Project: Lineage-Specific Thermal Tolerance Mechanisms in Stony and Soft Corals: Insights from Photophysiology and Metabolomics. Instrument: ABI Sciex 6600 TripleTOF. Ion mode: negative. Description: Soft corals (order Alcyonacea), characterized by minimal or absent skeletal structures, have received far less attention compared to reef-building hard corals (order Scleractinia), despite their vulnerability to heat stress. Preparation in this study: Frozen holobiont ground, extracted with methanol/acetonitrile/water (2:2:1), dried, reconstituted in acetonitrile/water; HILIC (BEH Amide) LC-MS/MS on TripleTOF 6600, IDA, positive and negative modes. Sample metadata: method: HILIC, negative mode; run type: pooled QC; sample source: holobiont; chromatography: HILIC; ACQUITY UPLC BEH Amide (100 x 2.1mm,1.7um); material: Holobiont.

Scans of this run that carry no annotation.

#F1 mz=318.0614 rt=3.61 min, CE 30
STRONG, above 25% of base peak: [59.016 / 115.075 / 160.013 / 193.050 / 216.996 / 217.010 / 229.022 / 244.027 / 245.009 / 299.982]
WEAK, below 25%: [61.989 / 218.003 / 300.003]

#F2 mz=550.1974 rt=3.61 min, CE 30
STRONG, above 25% of base peak: [175.052]
WEAK, below 25%: [180.050 / 300.108 / 532.848]

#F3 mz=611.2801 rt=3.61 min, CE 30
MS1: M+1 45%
STRONG, above 25% of base peak: [611.281 / 611.357]

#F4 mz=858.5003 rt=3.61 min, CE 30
STRONG, above 25% of base peak: [776.513 / 798.446 / 798.479 / 858.488]
WEAK, below 25%: [776.481 / 776.533]

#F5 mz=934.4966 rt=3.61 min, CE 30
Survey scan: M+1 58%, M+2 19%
STRONG, above 25% of base peak: [814.454 / 817.392 / 817.417 / 874.454 / 874.484]
WEAK, below 25%: [817.439 / 874.522]

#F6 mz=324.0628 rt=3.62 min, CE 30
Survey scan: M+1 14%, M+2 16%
STRONG, above 25% of base peak: [59.014 / 64.952 / 264.038]

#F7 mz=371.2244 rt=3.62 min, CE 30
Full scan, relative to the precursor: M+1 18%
STRONG, above 25% of base peak: [57.974 / 59.014 / 88.037 / 214.145 / 248.974 / 371.223]
WEAK, below 25%: [61.989]

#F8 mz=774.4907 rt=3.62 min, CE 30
STRONG, above 25% of base peak: [774.487 / 774.520]

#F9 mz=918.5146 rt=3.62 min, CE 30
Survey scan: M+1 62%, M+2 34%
STRONG, above 25% of base peak: [798.478 / 858.473 / 858.504]

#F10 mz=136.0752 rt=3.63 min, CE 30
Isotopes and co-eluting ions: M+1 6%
STRONG, above 25% of base peak: [66.000]

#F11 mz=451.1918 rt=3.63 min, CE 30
STRONG, above 25% of base peak: [223.119 / 251.109 / 295.143 / 362.149]
WEAK, below 25%: [41.999 / 276.157 / 334.141]

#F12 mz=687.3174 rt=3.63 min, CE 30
STRONG, above 25% of base peak: [289.179 / 397.131 / 415.135 / 687.320]
WEAK, below 25%: [415.157]

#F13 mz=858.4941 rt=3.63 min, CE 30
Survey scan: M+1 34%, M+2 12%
STRONG, above 25% of base peak: [776.483 / 776.508 / 798.447 / 798.474 / 858.490]
WEAK, below 25%: [776.734]

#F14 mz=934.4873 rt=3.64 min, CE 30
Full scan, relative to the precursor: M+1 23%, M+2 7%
STRONG, above 25% of base peak: [874.458 / 874.485]
WEAK, below 25%: [814.436]

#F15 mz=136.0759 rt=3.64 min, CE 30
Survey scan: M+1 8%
STRONG, above 25% of base peak: [106.037]

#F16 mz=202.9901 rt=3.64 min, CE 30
STRONG, above 25% of base peak: [59.014]
WEAK, below 25%: [156.981]

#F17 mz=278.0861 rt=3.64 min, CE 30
STRONG, above 25% of base peak: [61.991 / 98.026]

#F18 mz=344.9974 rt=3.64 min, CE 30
STRONG, above 25% of base peak: [59.015 / 143.018 / 201.019 / 202.029 / 202.983 / 203.026]
WEAK, below 25%: [156.976 / 157.031]

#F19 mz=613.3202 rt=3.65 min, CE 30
STRONG, above 25% of base peak: [152.996 / 485.236 / 485.265 / 581.328 / 613.312]

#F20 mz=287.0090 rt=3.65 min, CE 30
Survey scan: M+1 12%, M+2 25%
STRONG, above 25% of base peak: [59.017 / 101.006 / 113.029 / 129.003 / 144.998 / 227.213 / 240.997]
WEAK, below 25%: [143.022]

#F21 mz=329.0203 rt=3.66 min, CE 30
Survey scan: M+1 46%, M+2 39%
STRONG, above 25% of base peak: [59.013 / 61.992 / 143.019 / 187.008 / 248.968 / 269.211]

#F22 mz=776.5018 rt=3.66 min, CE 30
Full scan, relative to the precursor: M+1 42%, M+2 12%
STRONG, above 25% of base peak: [776.506]
WEAK, below 25%: [776.419 / 776.576]

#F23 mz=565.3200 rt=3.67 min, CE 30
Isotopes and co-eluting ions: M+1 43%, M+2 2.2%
STRONG, above 25% of base peak: [152.996 / 437.264]
WEAK, below 25%: [264.942 / 420.993 / 502.874]

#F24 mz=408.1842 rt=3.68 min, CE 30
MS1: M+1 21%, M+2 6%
STRONG, above 25% of base peak: [98.029 / 150.040 / 223.116 / 235.110]
WEAK, below 25%: [110.026 / 345.996]

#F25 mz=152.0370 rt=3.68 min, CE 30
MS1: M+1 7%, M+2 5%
STRONG, above 25% of base peak: [79.959]
WEAK, below 25%: [122.044]

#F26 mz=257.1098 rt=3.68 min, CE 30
STRONG, above 25% of base peak: [59.012 / 94.027 / 112.037 / 131.002]
WEAK, below 25%: [94.035]

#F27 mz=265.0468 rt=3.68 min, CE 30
STRONG, above 25% of base peak: [96.960 / 150.022]
WEAK, below 25%: [59.013 / 79.958 / 80.962 / 202.012]

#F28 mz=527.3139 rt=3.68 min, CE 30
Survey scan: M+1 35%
STRONG, above 25% of base peak: [243.143 / 452.263 / 493.255 / 510.282 / 527.309]

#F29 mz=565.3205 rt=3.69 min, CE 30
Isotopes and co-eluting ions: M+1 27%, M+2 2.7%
STRONG, above 25% of base peak: [152.999 / 437.264]
WEAK, below 25%: [437.301 / 527.329 / 557.326]

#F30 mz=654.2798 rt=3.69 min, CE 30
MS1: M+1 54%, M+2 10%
STRONG, above 25% of base peak: [538.250 / 594.250 / 594.272]
WEAK, below 25%: [59.010 / 261.989 / 262.001 / 280.003 / 507.209]

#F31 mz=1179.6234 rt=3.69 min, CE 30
STRONG, above 25% of base peak: [1119.610]

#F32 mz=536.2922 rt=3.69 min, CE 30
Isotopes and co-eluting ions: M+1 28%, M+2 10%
STRONG, above 25% of base peak: [464.307 / 492.315]
WEAK, below 25%: [78.960 / 152.996 / 267.270 / 403.251 / 421.281 / 492.279 / 499.960]

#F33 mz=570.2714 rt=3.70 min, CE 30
STRONG, above 25% of base peak: [152.995 / 483.242]
WEAK, below 25%: [171.008 / 570.277]

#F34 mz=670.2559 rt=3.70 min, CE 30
STRONG, above 25% of base peak: [670.259]
WEAK, below 25%: [61.988 / 295.985 / 356.022 / 523.196 / 554.203 / 610.220]

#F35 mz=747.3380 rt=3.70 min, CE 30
STRONG, above 25% of base peak: [397.124 / 415.143 / 687.317]
WEAK, below 25%: [152.030 / 161.042 / 179.064 / 271.169 / 289.175]

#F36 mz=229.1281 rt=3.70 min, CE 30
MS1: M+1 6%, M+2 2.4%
STRONG, above 25% of base peak: [42.001]

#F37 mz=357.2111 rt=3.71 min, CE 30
STRONG, above 25% of base peak: [59.012 / 61.990 / 130.083 / 246.084 / 256.986]

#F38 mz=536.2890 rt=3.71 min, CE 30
STRONG, above 25% of base peak: [464.312 / 492.313]

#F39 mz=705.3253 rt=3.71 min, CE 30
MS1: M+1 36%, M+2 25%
STRONG, above 25% of base peak: [289.177 / 415.143]
WEAK, below 25%: [59.015 / 89.027 / 113.025 / 161.038 / 187.111 / 271.172 / 397.122 / 485.276]

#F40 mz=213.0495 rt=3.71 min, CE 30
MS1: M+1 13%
STRONG, above 25% of base peak: [61.991]
